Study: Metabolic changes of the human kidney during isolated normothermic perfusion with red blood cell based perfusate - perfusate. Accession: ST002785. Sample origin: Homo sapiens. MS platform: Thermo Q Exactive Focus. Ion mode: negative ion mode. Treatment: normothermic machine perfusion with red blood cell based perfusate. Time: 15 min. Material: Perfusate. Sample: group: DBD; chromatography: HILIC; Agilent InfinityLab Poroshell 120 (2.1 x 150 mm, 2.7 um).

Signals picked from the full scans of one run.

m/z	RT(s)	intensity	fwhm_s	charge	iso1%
163.912	19	2.9e5	2	-	-
165.935	19	2.9e5	1	-	-
197.061	19	2.7e5	1	-	-
204.904	19	2.1e5	1	-	-
113.926	19	2.1e5	2	-	-
289.087	19	1.9e5	1	-	-
661.610	19	1.7e5	1	-	-
261.838	19	1.6e5	1	-	-
164.895	19	1.6e5	3	-	-
381.113	19	1.5e5	1	-	-
149.060	19	1.4e5	2	-	-
202.903	19	1.3e5	2	-	-
348.898	19	1.2e5	1	-	-
243.066	19	1.2e5	1	-	-
200.903	19	1.1e5	1	-	-
163.040	19	1.1e5	1	-	-
264.968	19	1.1e5	2	-	-
165.055	19	9.8e4	1	-	-
337.905	19	9.7e4	1	-	-
163.917	19	8.4e4	2	-	-
260.817	19	7.8e4	2	-	-
163.076	19	7.5e4	1	-	-
183.004	19	7.3e4	2	-	-
164.071	19	6.6e4	2	-	-
597.556	19	6.2e4	2	-	-
206.906	19	5.9e4	2	-	-
211.076	19	5.8e4	2	-	-
259.818	19	5.6e4	2	-	-
149.944	19	5.4e4	3	-	-
383.706	19	5.4e4	1	-	-
144.045	19	5.3e4	2	-	-
585.853	19	5.1e4	3	-	-
125.929	19	4.0e4	2	-	-
183.855	19	3.9e4	2	-	-
161.061	19	3.7e4	1	-	-
167.009	19	3.5e4	2	-	-
638.535	19	3.4e4	2	-	-
299.775	19	2.9e5	2	1	32
123.902	19	2.9e5	4	-	-
514.635	19	2.9e5	2	1	44
